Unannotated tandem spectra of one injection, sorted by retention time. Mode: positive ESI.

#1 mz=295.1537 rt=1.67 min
91.025 [17]
105.006 [10]
107.024 [2]
110.044 [4]
118.006 [7]
119.023 [14]
120.056 [5]
121.038 [4]
136.052 [100]
137.055 [7]
139.055 [2]
146.038 [3]
148.056 [2]
252.152 [3]

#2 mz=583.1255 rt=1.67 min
129.079 [4]
136.051 [5]
147.036 [19]
149.050 [9]
177.013 [7]
181.028 [6]
186.979 [6]
212.997 [43]
214.000 [7]
215.013 [32]
216.016 [4]
228.993 [4]
231.028 [14]
240.995 [100]
242.002 [25]
242.994 [9]
252.995 [17]
254.049 [5]
288.053 [4]
293.088 [5]
325.090 [49]
326.089 [6]
365.097 [4]
379.104 [5]
385.044 [11]
403.058 [30]
404.065 [6]
405.058 [4]
421.067 [32]
422.069 [5]
436.126 [5]
437.144 [4]
454.136 [12]
455.146 [4]
566.190 [5]
583.121 [12]

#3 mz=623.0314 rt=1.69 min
252.993 [6]
289.933 [4]
331.946 [7]
351.951 [6]
353.946 [4]
393.205 [7]
393.965 [18]
413.971 [13]
415.967 [11]
455.983 [13]
457.980 [6]
475.988 [19]
477.987 [29]
540.003 [81]
541.008 [8]
558.014 [25]
623.031 [100]

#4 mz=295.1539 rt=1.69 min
84.015 [3]
91.025 [11]
95.030 [4]
95.057 [2]
105.007 [10]
110.046 [3]
118.006 [5]
118.041 [3]
119.024 [18]
120.056 [3]
121.039 [3]
129.079 [2]
136.053 [100]
137.055 [10]
192.049 [2]

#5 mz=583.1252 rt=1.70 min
147.037 [14]
149.051 [4]
177.013 [10]
181.027 [5]
186.981 [4]
199.054 [3]
212.998 [36]
214.003 [3]
215.014 [25]
222.058 [3]
228.994 [3]
231.028 [15]
240.995 [100]
242.000 [30]
242.993 [11]
252.993 [13]
259.006 [5]
288.050 [5]
296.063 [4]
308.064 [4]
325.089 [46]
326.090 [6]
327.082 [3]
353.170 [4]
354.042 [4]
379.102 [4]
385.045 [10]
403.056 [32]
404.057 [5]
421.067 [33]
422.070 [7]
423.065 [4]
437.143 [9]
454.137 [13]
566.190 [6]
583.121 [8]

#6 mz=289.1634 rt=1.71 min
70.034 [3]
84.051 [30]
85.055 [2]
86.066 [8]
88.009 [2]
107.058 [2]
110.044 [3]
119.986 [20]
129.076 [4]
130.059 [4]
131.986 [4]
140.053 [2]
142.099 [10]
143.103 [2]
144.079 [100]
145.080 [4]
170.133 [10]
175.097 [3]
185.083 [3]
210.980 [3]
212.998 [3]
217.026 [2]
218.176 [2]

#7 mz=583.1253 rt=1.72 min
147.036 [16]
149.051 [8]
177.015 [7]
181.027 [4]
186.980 [6]
212.998 [32]
214.001 [6]
215.014 [34]
222.057 [3]
228.995 [3]
231.027 [17]
240.995 [100]
242.001 [27]
242.991 [13]
244.000 [4]
252.994 [14]
254.049 [3]
259.005 [7]
293.088 [4]
296.061 [3]
308.062 [4]
325.089 [57]
326.093 [6]
354.045 [4]
379.105 [6]
385.046 [8]
403.056 [33]
404.062 [5]
405.051 [3]
421.068 [27]
422.068 [6]
423.065 [5]
437.143 [12]
454.138 [14]
566.192 [8]
583.125 [10]

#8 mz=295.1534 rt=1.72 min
82.035 [2]
84.052 [3]
86.067 [2]
91.026 [20]
93.041 [2]
105.007 [9]
110.045 [6]
118.006 [6]
119.024 [21]
120.055 [4]
126.067 [2]
130.029 [2]
136.052 [100]
137.056 [6]
149.052 [2]
236.136 [2]
252.158 [3]

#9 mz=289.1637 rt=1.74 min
84.051 [29]
86.066 [7]
87.049 [2]
95.033 [2]
110.047 [2]
119.986 [24]
129.080 [4]
130.064 [4]
131.987 [5]
142.098 [4]
144.079 [100]
145.083 [7]
170.134 [8]
212.999 [3]
218.174 [4]

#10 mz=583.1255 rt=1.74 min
129.078 [4]
147.035 [14]
149.051 [6]
177.013 [9]
181.027 [4]
186.979 [4]
199.054 [3]
212.998 [36]
214.002 [5]
215.013 [32]
216.012 [4]
228.993 [5]
231.027 [19]
240.995 [100]
242.000 [30]
242.992 [11]
243.997 [4]
252.994 [13]
254.051 [4]
259.009 [6]
293.084 [3]
325.089 [56]
326.093 [6]
327.085 [4]
379.102 [7]
385.044 [8]
403.057 [30]
404.059 [4]
421.067 [29]
422.069 [6]
436.125 [5]
437.144 [8]
454.138 [13]
455.144 [4]
566.195 [8]
583.126 [9]

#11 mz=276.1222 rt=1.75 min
72.049 [3]
84.051 [2]
86.067 [5]
105.007 [5]
113.070 [3]
116.010 [2]
116.045 [4]
118.039 [10]
120.057 [2]
125.035 [3]
129.077 [2]
130.041 [5]
132.057 [7]
136.053 [4]
143.050 [5]
144.057 [14]
146.037 [71]
147.040 [2]
151.054 [2]
158.061 [3]
159.071 [16]
160.053 [4]
169.056 [3]
170.039 [11]
173.087 [3]
175.057 [2]
175.099 [2]
187.069 [4]
188.052 [100]
189.055 [8]
190.033 [2]
191.064 [2]
205.079 [7]
213.085 [2]
215.013 [4]

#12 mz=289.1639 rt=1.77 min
70.035 [3]
72.049 [3]
84.051 [21]
86.067 [7]
87.992 [2]
110.044 [3]
115.063 [2]
119.985 [23]
129.078 [3]
130.062 [7]
131.987 [7]
132.040 [2]
134.005 [3]
142.101 [8]
144.079 [100]
145.082 [6]
170.132 [6]
218.173 [9]
229.144 [2]

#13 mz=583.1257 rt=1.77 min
147.036 [26]
149.053 [10]
177.012 [10]
181.027 [4]
186.981 [5]
199.053 [3]
212.998 [45]
214.000 [4]
215.014 [36]
216.016 [5]
228.995 [4]
231.027 [16]
240.995 [100]
242.000 [29]
242.992 [8]
252.993 [6]
254.049 [3]
288.052 [3]
325.090 [72]
326.091 [6]
327.089 [4]
379.101 [5]
385.045 [7]
386.045 [3]
391.102 [4]
403.055 [30]
404.060 [6]
405.053 [4]
421.068 [26]
422.066 [6]
423.061 [3]
437.145 [11]
454.135 [15]
509.170 [3]
566.190 [8]
583.130 [5]

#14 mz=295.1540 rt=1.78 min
67.022 [2]
84.015 [3]
84.052 [4]
86.066 [4]
91.025 [21]
92.030 [2]
105.006 [8]
110.043 [3]
118.005 [7]
118.043 [2]
119.023 [28]
119.987 [2]
120.055 [7]
129.077 [5]
136.052 [100]
137.055 [8]
145.078 [3]
149.051 [3]
177.013 [2]
183.021 [2]
183.098 [2]
224.021 [2]

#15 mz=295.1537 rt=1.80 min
81.041 [2]
84.015 [4]
86.068 [3]
91.025 [17]
92.027 [3]
105.006 [6]
107.022 [2]
118.006 [6]
119.024 [15]
119.986 [2]
120.027 [3]
120.055 [5]
121.040 [3]
129.079 [2]
136.052 [100]
137.056 [7]
174.034 [3]
269.113 [2]

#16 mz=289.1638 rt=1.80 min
70.035 [3]
84.051 [27]
86.031 [4]
86.067 [11]
95.032 [3]
100.048 [6]
104.045 [3]
110.044 [5]
112.061 [4]
116.044 [3]
119.986 [9]
120.058 [2]
127.060 [3]
128.084 [3]
129.080 [5]
130.061 [10]
131.987 [16]
132.043 [4]
133.077 [2]
138.039 [2]
142.099 [24]
143.099 [5]
144.079 [100]
145.041 [2]
145.081 [9]
159.093 [3]
160.023 [3]
170.055 [2]
170.132 [15]
175.096 [4]
201.144 [6]
212.996 [5]
218.174 [12]
219.176 [4]
231.029 [3]
255.096 [3]

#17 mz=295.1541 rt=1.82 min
82.035 [2]
84.051 [4]
86.067 [4]
91.025 [14]
105.007 [5]
118.007 [4]
118.040 [2]
119.023 [17]
120.054 [4]
129.077 [2]
136.052 [100]
137.056 [6]

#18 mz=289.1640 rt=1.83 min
70.034 [5]
72.014 [6]
72.051 [7]
84.052 [34]
86.032 [6]
86.067 [17]
105.043 [5]
110.045 [8]
119.985 [15]
129.078 [9]
130.033 [5]
130.061 [19]
131.987 [27]
132.042 [6]
135.056 [5]
136.052 [6]
142.100 [35]
143.064 [5]
143.100 [10]
144.079 [100]
145.082 [13]
157.112 [5]
158.073 [5]
159.094 [9]
170.059 [6]
170.135 [26]
175.101 [8]
176.087 [5]
177.069 [5]
181.111 [5]
183.018 [5]
185.073 [6]
212.997 [11]
217.024 [5]
218.173 [29]
240.998 [5]

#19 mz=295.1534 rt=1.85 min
84.051 [5]
86.068 [3]
91.026 [16]
105.007 [7]
118.008 [3]
118.040 [3]
119.023 [19]
121.039 [2]
129.077 [6]
132.078 [2]
136.052 [100]
137.055 [6]
148.051 [4]

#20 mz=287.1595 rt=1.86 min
84.051 [22]
86.031 [8]
86.068 [24]
87.070 [8]
100.049 [11]
112.061 [8]
115.061 [7]
116.047 [13]
127.063 [8]
129.079 [22]
130.062 [29]
132.041 [7]
133.040 [7]
142.061 [9]
142.099 [100]
143.097 [16]
144.079 [40]
152.049 [8]
157.112 [14]
158.077 [7]
158.095 [9]
165.074 [7]
170.134 [38]
171.064 [9]
175.098 [8]
188.047 [9]
199.010 [13]
212.998 [14]
217.022 [8]
218.172 [25]
235.030 [13]
249.144 [7]
255.098 [8]
267.103 [9]
285.169 [6]
287.157 [8]

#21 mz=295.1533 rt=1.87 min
84.052 [3]
86.069 [3]
91.026 [13]
105.007 [9]
107.023 [2]
118.008 [4]
119.023 [22]
120.057 [3]
121.039 [2]
136.052 [100]
137.056 [9]

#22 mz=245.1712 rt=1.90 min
69.038 [9]
84.051 [3]
84.999 [72]
86.002 [5]
86.067 [100]
87.070 [5]
87.992 [2]
120.056 [2]
129.076 [3]
132.078 [5]
136.040 [4]
144.078 [7]
147.060 [2]
156.968 [4]
158.961 [3]
159.966 [6]
184.054 [4]
184.964 [8]
185.054 [2]
187.076 [6]
198.073 [5]
212.998 [28]
214.002 [4]
214.993 [3]
226.071 [4]

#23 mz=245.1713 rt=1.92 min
69.039 [6]
70.033 [2]
84.050 [8]
84.999 [43]
86.002 [4]
86.067 [68]
87.070 [4]
102.064 [3]
107.060 [3]
109.037 [2]
120.055 [3]
127.992 [3]
129.077 [3]
132.078 [7]
136.039 [5]
139.010 [3]
141.955 [3]
141.995 [8]
143.970 [3]
144.079 [5]
156.057 [2]
156.967 [15]
158.962 [6]
159.966 [16]
184.056 [6]
184.965 [33]
185.000 [6]
185.057 [3]
185.970 [5]
198.072 [7]
202.006 [5]
203.064 [3]
212.998 [100]
214.001 [15]
214.995 [11]
243.098 [2]

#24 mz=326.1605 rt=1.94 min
70.033 [6]
74.028 [3]
84.015 [3]
84.048 [3]
86.066 [8]
95.032 [3]
110.045 [9]
116.044 [5]
118.006 [5]
120.054 [4]
128.057 [5]
129.078 [5]
136.064 [3]
141.080 [3]
153.044 [3]
159.070 [3]
180.045 [3]
184.053 [3]
193.115 [3]
195.011 [3]
207.041 [4]
209.072 [3]
212.999 [30]
229.135 [4]
233.109 [3]
235.131 [4]
236.157 [3]
241.053 [3]
247.131 [3]
253.140 [9]
262.140 [9]
265.140 [7]
280.153 [100]
281.153 [14]
282.166 [4]
326.158 [17]

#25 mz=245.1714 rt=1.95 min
85.000 [8]
86.067 [27]
87.070 [2]
124.993 [2]
129.954 [2]
132.079 [3]
141.954 [3]
141.997 [4]
143.970 [2]
156.968 [20]
158.960 [3]
159.968 [13]
184.965 [25]
185.000 [3]
185.971 [2]
202.005 [4]
212.998 [100]
214.001 [8]
214.995 [6]

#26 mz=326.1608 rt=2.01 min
70.034 [6]
84.015 [3]
84.051 [11]
84.999 [3]
86.067 [6]
97.001 [4]
99.055 [3]
110.046 [17]
111.049 [3]
116.044 [4]
118.007 [3]
119.987 [3]
120.055 [2]
127.013 [3]
129.079 [4]
153.045 [2]
156.055 [3]
165.085 [3]
166.039 [3]
176.088 [3]
181.079 [3]
185.151 [4]
197.076 [2]
209.076 [3]
212.999 [16]
213.140 [2]
215.017 [2]
229.137 [3]
253.142 [8]
262.142 [8]
263.141 [3]
280.152 [100]
281.155 [9]
282.130 [3]
282.161 [4]
326.162 [10]

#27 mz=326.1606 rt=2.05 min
69.002 [3]
70.034 [5]
72.049 [6]
84.052 [7]
86.066 [13]
95.034 [3]
98.034 [3]
110.045 [24]
116.045 [6]
120.056 [6]
129.076 [4]
137.041 [3]
156.051 [4]
171.059 [3]
175.100 [4]
177.081 [3]
179.006 [3]
185.145 [12]
191.051 [3]
193.115 [4]
194.100 [4]
207.041 [3]
212.997 [32]
214.000 [3]
229.139 [7]
236.159 [4]
252.137 [3]
253.140 [8]
262.141 [15]
265.143 [4]
280.152 [100]
281.155 [16]
282.055 [3]
282.157 [3]
311.086 [3]
326.158 [15]

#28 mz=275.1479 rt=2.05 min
70.032 [8]
72.050 [6]
77.010 [6]
84.052 [18]
86.031 [9]
86.067 [14]
91.024 [6]
95.034 [7]
95.058 [8]
110.045 [15]
112.060 [15]
116.045 [100]
117.047 [13]
120.055 [25]
129.078 [6]
136.051 [10]
137.033 [6]
140.058 [7]
142.041 [6]
147.001 [7]
151.051 [7]
154.099 [7]
158.073 [6]
159.071 [6]
159.966 [6]
170.038 [8]
171.976 [6]
183.071 [9]
183.103 [8]
184.058 [10]
185.087 [11]
187.059 [7]
190.029 [8]
212.998 [40]
215.014 [19]
243.059 [6]

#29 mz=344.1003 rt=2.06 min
86.067 [3]
114.029 [4]
184.964 [3]
197.020 [4]
212.998 [87]
214.001 [9]
214.994 [7]
228.993 [2]
240.995 [2]
242.002 [3]
256.991 [26]
257.027 [25]
257.993 [2]
258.030 [3]
258.989 [2]
285.023 [100]
286.026 [13]
287.020 [8]
344.100 [11]

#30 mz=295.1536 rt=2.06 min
86.066 [4]
91.025 [17]
119.023 [21]
120.055 [2]
136.052 [100]
137.055 [7]

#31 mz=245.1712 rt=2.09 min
69.038 [3]
86.067 [38]
87.072 [2]
132.077 [2]
141.954 [3]
141.996 [4]
143.971 [3]
156.967 [16]
158.961 [4]
159.967 [13]
184.965 [26]
185.000 [3]
185.979 [2]
186.960 [2]
202.004 [4]
212.998 [100]
214.002 [9]
214.994 [9]

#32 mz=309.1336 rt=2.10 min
70.033 [4]
72.049 [4]
86.067 [4]
91.026 [2]
105.043 [12]
110.045 [4]
115.027 [2]
115.059 [5]
116.045 [2]
117.031 [5]
119.049 [3]
119.986 [2]
120.055 [7]
129.079 [6]
130.041 [9]
132.057 [100]
133.059 [12]
135.057 [9]
136.051 [4]
137.024 [2]
153.079 [3]
155.059 [3]
158.072 [2]
158.095 [2]
163.052 [2]
164.094 [2]
175.070 [2]
192.083 [90]
193.087 [8]
197.085 [6]
197.106 [4]
218.175 [3]
236.136 [3]
239.143 [3]
264.156 [2]
307.158 [3]

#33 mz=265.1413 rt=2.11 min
72.050 [45]
73.053 [2]
84.998 [6]
103.027 [6]
105.006 [2]
116.045 [4]
120.056 [100]
121.059 [7]
140.084 [4]
149.038 [2]
159.967 [2]
166.065 [16]
186.093 [3]
187.966 [2]
218.068 [7]

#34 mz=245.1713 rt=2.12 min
69.038 [7]
86.067 [100]
87.071 [4]
132.078 [5]
156.968 [9]
159.968 [7]
184.965 [14]
202.006 [3]
212.998 [56]
214.000 [4]
214.995 [5]

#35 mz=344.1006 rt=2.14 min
114.029 [4]
184.965 [3]
197.020 [5]
212.998 [79]
214.001 [9]
214.995 [7]
240.995 [2]
242.003 [3]
256.991 [22]
257.027 [23]
257.993 [2]
258.030 [3]
285.024 [100]
286.027 [12]
287.020 [9]
344.100 [10]

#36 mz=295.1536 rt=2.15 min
86.067 [2]
91.026 [14]
119.024 [18]
120.056 [3]
129.079 [2]
136.052 [100]
137.056 [6]

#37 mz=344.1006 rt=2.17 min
114.029 [4]
184.966 [3]
197.020 [5]
212.998 [82]
214.001 [9]
214.995 [7]
242.002 [3]
256.991 [23]
257.028 [24]
257.993 [2]
258.032 [3]
285.024 [100]
286.027 [12]
287.021 [8]
344.100 [10]

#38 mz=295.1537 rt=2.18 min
84.049 [5]
86.067 [7]
91.025 [19]
105.006 [3]
107.025 [3]
110.044 [4]
118.005 [4]
118.039 [3]
119.024 [27]
120.056 [9]
121.039 [2]
129.078 [5]
136.052 [100]
137.055 [9]
154.063 [2]
176.020 [2]
188.090 [2]
234.097 [3]
234.134 [3]
248.146 [2]

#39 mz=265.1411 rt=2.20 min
70.033 [5]
72.050 [9]
84.050 [3]
84.999 [38]
86.067 [6]
93.042 [2]
103.027 [14]
105.006 [12]
108.054 [2]
110.043 [2]
116.044 [18]
117.047 [3]
119.987 [4]
120.055 [100]
121.058 [8]
123.018 [3]
129.077 [2]
136.040 [2]
140.084 [2]
142.099 [5]
144.080 [4]
159.968 [4]
166.066 [2]
174.074 [4]
175.099 [2]
186.094 [3]
187.964 [7]
197.002 [4]
207.048 [6]
218.067 [4]
231.010 [3]

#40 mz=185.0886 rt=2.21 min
69.003 [1]
84.051 [3]
84.931 [1]
86.067 [1]
91.026 [6]
93.042 [1]
95.031 [2]
95.056 [1]
96.038 [1]
97.939 [1]
100.051 [2]
103.027 [5]
104.027 [1]
113.935 [1]
115.029 [1]
117.032 [3]
118.040 [14]
119.044 [1]
121.047 [1]
123.056 [1]
123.090 [1]
124.049 [1]
130.041 [1]
131.062 [1]
143.048 [1]
144.046 [4]
145.053 [1]
157.054 [34]
158.056 [3]
165.117 [1]
183.068 [1]
185.088 [100]

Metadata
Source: Cortinarius caperatus
Instrument: impact HD
Sample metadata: material: mushroom fruiting body tissue; extract: methanol; setting: wild collected, mushroom festival, rural
Data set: Mount Pisgah Mushrooms 2019 Samples
